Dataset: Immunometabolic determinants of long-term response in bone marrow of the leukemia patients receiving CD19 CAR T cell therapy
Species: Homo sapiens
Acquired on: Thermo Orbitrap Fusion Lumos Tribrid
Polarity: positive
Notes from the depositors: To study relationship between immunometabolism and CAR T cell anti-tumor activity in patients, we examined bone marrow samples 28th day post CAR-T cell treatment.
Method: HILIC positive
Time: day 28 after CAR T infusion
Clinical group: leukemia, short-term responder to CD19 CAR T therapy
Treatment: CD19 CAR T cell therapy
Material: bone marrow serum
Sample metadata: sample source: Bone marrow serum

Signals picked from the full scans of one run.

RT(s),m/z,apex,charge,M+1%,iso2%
501,166.0862,4.6e5,-,-,-
501,283.0837,4.0e5,-,-,-
501,261.1017,2.3e5,-,-,-
501,244.0751,2.7e5,-,-,-
501,176.1282,2.5e5,-,-,-
502,314.0849,8.7e5,1,15,-
502,274.0922,8.1e5,1,9,-
502,336.0667,5.9e5,-,-,-
502,284.0095,2.1e5,-,-,-
502,261.1447,8.5e5,-,-,-
502,124.0869,6.0e5,-,-,-
502,114.0661,3.1e5,-,-,-
502,283.1267,3.0e5,-,-,-
502,80.9478,2.3e5,-,-,-
502,305.1086,1.9e5,-,-,-
502,327.0905,1.7e5,-,-,-
503,278.1387,3.9e5,-,-,-
504,180.9785,2.8e5,-,-,-
504,186.9954,1.4e6,-,-,-
504,181.0285,5.4e5,-,-,-
504,128.9535,4.4e5,-,-,-
505,262.9817,3.0e5,-,-,-
505,265.1772,2.7e5,-,-,-
505,202.1801,1.8e5,-,-,-
505,158.0125,1.8e5,-,-,-
505,280.9544,1.7e5,-,-,-
505,268.9985,6.1e5,1,23,-
505,532.2516,4.1e5,1,38,-
505,191.1027,3.7e5,-,-,-
505,213.0847,1.9e5,-,-,-
505,235.0667,1.7e5,-,-,-
505,158.1540,1.6e5,-,-,-
506,74.0964,1.3e6,-,-,-
506,125.1073,9.5e5,-,-,-
506,124.0869,6.5e5,1,8,-
506,281.1134,5.2e5,1,12,-
506,284.0368,5.0e5,-,-,-
506,306.0189,1.8e5,-,-,-
507,262.0548,1.8e6,1,9,-
507,247.1667,5.2e5,-,-,-
507,118.1226,3.6e5,-,-,-
507,157.1699,2.9e5,-,-,-
507,152.0567,2.6e5,-,-,-
507,219.0854,4.7e5,-,-,-
507,210.0172,2.2e5,-,-,-
508,166.0532,1.1e6,-,-,-
508,110.0713,7.4e5,-,-,-
508,188.0352,6.0e5,-,-,-
508,189.1234,5.2e5,-,-,-
508,95.0604,4.5e5,-,-,-
508,179.0926,2.1e5,-,-,-
508,152.0819,1.6e5,-,-,-
508,296.0661,1.7e6,-,-,-
508,537.1946,1.5e6,-,-,-
508,453.1615,1.5e6,1,19,-
508,515.2126,1.2e6,-,-,-
508,264.1190,7.8e5,-,-,-
508,180.0768,4.8e5,-,-,-
508,226.0841,4.6e5,-,-,-
509,184.0733,1.2e6,-,-,-
509,336.0874,5.1e5,-,-,-
509,124.9998,4.4e5,-,-,-
509,79.0416,3.1e5,-,-,-
509,349.0653,2.7e5,-,-,-
509,98.9842,2.3e5,-,-,-
509,573.3138,2.1e5,-,-,-
509,148.0733,1.7e6,-,-,-
509,102.0549,1.1e6,-,-,-
509,80.0495,7.0e5,-,-,-
509,293.1458,6.0e5,-,-,-
509,129.0660,5.4e5,-,-,-
509,178.2874,3.6e5,-,-,-
509,85.0283,3.3e5,-,-,-
509,453.2455,3.2e5,2,49,-
509,112.0393,2.0e5,-,-,-
509,107.0603,1.9e5,-,-,-
510,126.1365,1.4e6,-,-,-
510,475.2273,2.1e5,-,-,-
510,373.0424,1.7e5,-,-,-
511,315.1276,1.7e6,1,12,-
511,331.0926,6.2e5,-,-,-
511,116.0706,4.9e5,-,-,-
511,342.1546,3.0e5,-,-,-
511,252.0956,2.3e5,-,-,-
511,178.2897,2.1e5,-,-,-
511,486.2190,1.8e5,-,-,-
511,483.1785,1.7e5,-,-,-
511,337.1095,1.7e6,1,11,-
511,527.1422,7.2e5,1,19,-
511,185.0324,5.6e5,-,-,-
511,371.0470,3.7e5,-,-,-
511,353.0744,2.8e5,-,-,-
511,505.1602,2.0e5,-,-,-
512,173.0921,1.1e6,-,-,-
512,127.0866,4.4e5,-,-,-
512,295.1289,3.7e5,-,-,-
512,302.0872,2.3e5,-,-,-
512,317.1110,2.1e5,-,-,-
512,207.0143,1.8e5,-,-,-
512,234.0826,6.4e5,-,-,-
512,402.1336,2.5e5,-,-,-
512,132.0654,2.4e5,-,-,-
512,228.0746,2.3e5,-,-,-
512,380.1515,1.6e5,-,-,-
513,74.0964,1.2e6,-,-,-
513,175.0826,4.4e5,-,-,-
513,366.1087,2.7e5,-,-,-
513,167.0791,1.6e5,-,-,-
514,126.1365,1.5e6,-,-,-
514,104.9923,1.2e6,-,-,-
514,80.1310,1.0e6,-,-,-
514,88.0393,3.0e5,-,-,-
514,150.0137,1.1e6,-,-,-
514,318.0649,5.7e5,-,-,-
515,139.9879,3.8e5,-,-,-
515,277.0383,2.1e5,-,-,-
515,232.0364,1.7e5,-,-,-
515,104.9923,1.5e6,-,-,-
515,290.1600,1.2e6,1,15,-
515,150.0761,3.0e5,-,-,-
516,106.0862,8.7e5,-,-,-
516,122.0811,3.1e5,-,-,-
516,220.0194,1.8e5,-,-,-
517,87.0552,8.2e5,-,-,-
517,345.0757,7.5e5,1,9,-
517,203.0526,3.1e5,-,-,-
517,323.0941,2.0e5,-,-,-
518,155.0427,2.0e6,-,-,-
518,139.9879,4.6e5,-,-,-
518,116.0706,4.5e5,-,-,-
518,334.1861,4.3e5,-,-,-
518,114.0662,3.4e5,-,-,-
518,279.1011,3.0e5,-,-,-
518,485.0952,2.7e5,-,-,-
518,499.1111,2.2e5,-,-,-
518,321.0341,2.0e5,-,-,-
518,343.0159,2.0e5,-,-,-
518,325.0432,1.6e5,-,-,-
518,331.0602,1.1e6,1,11,-
518,116.0342,5.5e5,-,-,-
518,332.0953,5.1e5,1,14,-
518,354.0771,2.4e5,-,-,-
518,303.0613,2.3e5,-,-,-
518,519.1406,2.2e5,-,-,-
518,385.1288,2.0e5,-,-,-
518,309.0786,1.9e5,-,-,-
519,125.1073,8.5e5,-,-,-
519,310.1136,2.9e5,-,-,-
519,274.0922,1.9e5,-,-,-
519,375.0862,1.7e5,-,-,-
519,104.9923,1.4e6,-,-,-
519,74.0964,1.1e6,-,-,-
519,213.9758,3.6e5,-,-,-
519,170.0118,3.1e5,-,-,-
519,199.0689,1.7e5,-,-,-
519,221.0511,1.6e5,-,-,-
520,238.0453,1.6e6,1,4,-
520,260.0272,9.9e5,-,-,-
520,300.1081,5.8e5,-,-,-
520,195.0031,2.3e5,-,-,-
520,418.1290,1.9e5,-,-,-
521,113.0710,1.8e6,1,6,-
521,214.0589,1.4e6,-,-,-
521,373.1806,1.2e6,1,14,-
521,116.0706,8.2e5,1,6,-
521,162.0761,7.1e5,1,9,-
521,115.0866,5.6e5,-,-,-
521,374.1024,4.6e5,-,-,-
521,199.0822,4.4e5,-,-,-
521,70.0651,4.1e5,-,-,-
521,351.1989,3.3e5,-,-,-
521,181.0585,2.8e5,-,-,-
521,177.1000,2.7e5,-,-,-
521,435.1228,2.5e5,-,-,-
521,230.1218,2.5e5,-,-,-
521,453.1981,2.5e5,-,-,-
521,133.0972,1.9e5,-,-,-
521,352.1205,1.9e5,-,-,-
521,134.0812,1.7e5,-,-,-
521,540.2009,1.7e5,-,-,-
521,229.1297,1.1e6,1,8,-
521,417.1447,8.3e5,1,16,-
521,153.0635,8.1e5,-,-,-
521,395.1627,8.1e5,1,12,-
521,251.1116,4.0e5,-,-,-
521,114.0550,2.6e5,-,-,-
521,389.1457,1.8e5,-,-,-
521,131.0815,1.8e5,-,-,-
521,236.0410,1.6e5,-,-,-
521,164.0918,1.6e5,-,-,-
522,150.0638,3.1e5,-,-,-
522,388.1180,1.6e5,-,-,-
522,264.1192,8.2e5,1,8,-
522,343.1236,3.0e5,-,-,-
522,360.1503,1.6e5,-,-,-
523,80.1310,9.8e5,-,-,-
524,247.1290,9.0e5,-,-,-
524,269.1110,2.2e5,-,-,-
525,106.0863,9.3e5,-,-,-
525,189.0871,2.8e5,-,-,-
525,207.0976,5.5e5,1,10,-
525,311.1241,4.0e5,-,-,-
526,300.9604,2.3e5,-,-,-
527,104.9923,1.8e6,-,-,-
527,126.1365,1.4e6,-,-,-
527,186.9954,8.3e5,1,7,-
527,262.9817,3.0e5,-,-,-
527,384.1151,2.5e5,-,-,-
527,128.9535,2.5e5,-,-,-
527,198.9512,2.1e5,-,-,-
527,280.9544,3.8e5,-,-,-
527,268.9985,3.3e5,-,-,-
527,182.0813,2.1e5,-,-,-
527,280.1884,1.7e5,-,-,-
528,180.9785,3.5e5,-,-,-
528,248.1242,3.0e5,-,-,-
528,279.6863,2.4e5,-,-,-
528,220.1333,1.7e5,-,-,-
529,189.0871,1.2e6,-,-,-
529,74.0964,1.2e6,-,-,-
529,106.0862,1.2e6,1,6,-
529,147.0029,1.1e6,1,4,-
529,125.1073,9.4e5,-,-,-
529,118.0862,8.9e5,-,-,-
529,402.9603,5.7e5,1,13,-
529,271.0166,5.3e5,-,-,-
529,122.0812,5.0e5,-,-,-
529,118.1226,3.9e5,-,-,-
529,292.9987,3.6e5,-,-,-
529,217.1547,3.0e5,-,-,-
529,168.9848,2.9e5,-,-,-
529,103.0130,2.6e5,-,-,-
529,380.9782,2.6e5,-,-,-
529,358.9962,2.5e5,-,-,-
529,190.9928,2.5e5,-,-,-
529,266.1729,2.4e5,-,-,-
529,220.1081,2.0e5,-,-,-
529,315.0542,1.7e5,-,-,-
530,116.0706,5.6e5,-,-,-
530,227.1141,5.3e5,1,11,-
530,159.1492,3.9e5,-,-,-
530,288.1920,2.3e5,-,-,-
530,175.0534,1.9e5,-,-,-
531,296.2422,1.1e6,1,16,-
531,241.0234,2.5e5,-,-,-
531,120.0808,2.0e5,-,-,-
531,318.2241,2.0e5,-,-,-
532,202.9942,2.3e5,-,-,-
532,144.9822,2.2e5,-,-,-
532,139.9879,7.5e5,-,-,-
532,163.0714,2.7e5,-,-,-
532,283.0418,1.6e5,-,-,-
533,124.0869,7.8e5,-,-,-
533,239.0140,3.7e5,-,-,-
533,202.0002,2.1e5,-,-,-
534,140.0019,1.3e6,1,5,-
534,248.1130,7.7e5,-,-,-
534,111.0552,4.1e5,-,-,-
534,306.1551,2.2e5,-,-,-
534,282.2265,7.3e5,-,-,-
534,222.0796,4.9e5,-,-,-
535,125.0709,4.2e5,1,11,-
535,287.2443,2.9e5,-,-,-
535,153.0659,2.0e5,-,-,-
535,216.1707,1.8e5,-,-,-
535,170.0990,1.7e5,-,-,-
536,139.9878,7.0e5,-,-,-
536,261.1446,2.1e5,-,-,-
536,274.1874,1.9e6,1,11,-
536,97.0760,3.4e5,-,-,-
536,227.0338,2.5e5,-,-,-
536,109.0760,2.2e5,-,-,-
536,96.0681,2.0e5,-,-,-
536,369.0756,1.9e5,-,-,-
536,259.1401,1.6e5,-,-,-
537,361.0594,1.5e6,-,-,-
537,83.0603,1.1e6,1,6,-
537,124.0869,9.9e5,-,-,-
537,383.0414,8.5e5,-,-,-
537,214.0062,6.8e5,-,-,-
537,339.0774,5.8e5,-,-,-
537,333.0606,5.6e5,-,-,-
537,351.0332,5.4e5,-,-,-
537,175.0714,5.1e5,-,-,-
537,125.0709,4.6e5,1,10,-
537,95.0603,4.5e5,-,-,-
537,373.0151,4.5e5,-,-,-
537,381.0316,2.7e5,-,-,-
537,355.0427,2.6e5,-,-,-
537,93.0447,2.4e5,-,-,-
537,169.0585,2.4e5,-,-,-
537,172.1079,2.0e5,-,-,-
537,202.1550,1.9e5,-,-,-
537,149.0579,1.8e5,-,-,-
537,264.0013,1.7e5,-,-,-
537,359.0496,3.0e5,-,-,-
537,241.0489,2.1e5,-,-,-
537,721.2693,1.8e5,-,-,-
538,228.0198,2.5e5,-,-,-
538,116.0705,6.4e5,-,-,-
538,108.0555,4.1e5,-,-,-
538,256.0927,3.3e5,-,-,-
538,193.0819,3.3e5,-,-,-
538,156.0828,2.8e5,-,-,-
539,162.0760,1.3e6,-,-,-
539,418.1932,5.8e5,-,-,-
539,238.0921,5.2e5,-,-,-
539,286.0334,4.8e5,-,-,-
539,440.1751,4.8e5,-,-,-
539,225.1323,4.1e5,-,-,-
539,204.1473,3.9e5,-,-,-
539,157.0737,2.7e5,-,-,-
539,260.0741,2.6e5,-,-,-
539,156.0844,2.6e5,-,-,-
539,144.0655,2.5e5,-,-,-
539,106.0498,1.7e5,-,-,-
540,275.1349,2.7e5,-,-,-
540,288.0289,2.0e5,-,-,-
540,158.1286,6.3e5,-,-,-
540,81.0447,4.6e5,-,-,-
540,192.0743,2.4e5,-,-,-
541,178.0587,1.5e6,1,6,-
541,140.0019,1.5e6,-,-,-
541,139.9879,8.0e5,-,-,-
541,200.0406,7.9e5,1,9,-
541,125.1072,7.5e5,-,-,-
541,293.9997,5.5e5,1,8,29
541,173.0785,5.2e5,-,-,-
541,141.9834,2.9e5,-,-,-
541,262.9815,2.3e5,-,-,-
541,176.0666,1.6e6,-,-,-
541,241.0795,5.4e5,-,-,-
541,263.0614,3.3e5,-,-,-
541,216.1455,2.9e5,-,-,-
541,198.0485,2.2e5,-,-,-
541,142.9481,1.6e5,-,-,-
542,331.2088,1.7e5,-,-,-
543,106.0862,7.8e5,-,-,-
543,125.1073,7.1e5,-,-,-
543,260.1970,5.9e5,-,-,-
543,111.0552,2.0e6,1,5,-
543,376.9934,1.7e6,1,11,55
543,118.0862,6.4e5,-,-,-
543,380.9892,5.7e5,-,-,-
543,108.0556,5.6e5,-,-,-
543,178.0087,5.1e5,-,-,-
543,171.1492,4.2e5,-,-,-
543,398.9754,3.6e5,-,-,-
543,400.9722,1.8e5,-,-,-
543,88.0393,1.7e5,-,-,-
544,246.1086,1.8e5,-,-,-
544,351.1584,1.7e5,-,-,-
544,104.9923,8.7e5,-,-,-
544,245.1133,2.8e5,-,-,-
545,210.1213,1.1e6,1,7,-
545,249.1082,1.1e6,-,-,-
545,130.0499,6.3e5,-,-,-
545,324.0017,4.9e5,-,-,-
545,170.1288,3.6e5,-,-,-
545,252.0197,2.8e5,-,-,-
545,479.0466,2.1e5,-,-,-
545,171.1128,1.8e5,-,-,-
545,533.1412,1.8e5,-,-,-
545,271.0902,1.7e5,-,-,-
545,367.9912,1.5e6,1,14,-
545,84.0808,9.5e5,-,-,-
545,350.0154,8.0e5,-,-,-
545,130.0862,7.8e5,-,-,-
545,614.7816,5.0e5,2,65,-
545,363.0359,2.0e5,-,-,-
546,302.0198,1.2e6,1,12,-
546,344.0141,6.4e5,1,13,-
546,140.1182,2.8e5,-,-,-
546,178.2873,1.7e5,-,-,-
547,389.9733,5.7e5,1,13,-
547,260.1606,5.5e5,-,-,-
547,632.3016,4.0e5,2,61,-
547,74.0964,7.6e5,-,-,-
547,156.1131,5.0e5,-,-,-
547,306.1298,2.6e5,-,-,-
547,157.0971,2.5e5,-,-,-
547,231.0977,2.0e5,-,-,-
548,357.2496,1.1e6,1,17,-
548,675.8173,6.7e5,2,55,-
548,116.0706,6.6e5,1,8,-
548,124.0869,6.4e5,-,-,-
548,274.0921,3.9e5,-,-,-
548,349.0175,3.4e5,-,-,-
548,187.0715,1.1e6,-,-,-
548,246.1813,1.0e6,1,10,-
548,527.1578,5.6e5,1,19,-
548,522.2025,4.2e5,1,21,-
548,227.0640,3.9e5,-,-,-
548,196.1056,3.3e5,-,-,-
548,250.1778,2.0e5,-,-,-
548,369.2496,1.6e5,-,-,-
549,126.1364,1.5e6,-,-,-
549,336.1403,3.4e5,-,-,-
549,358.1221,2.3e5,-,-,-
550,130.0862,1.9e6,-,-,-
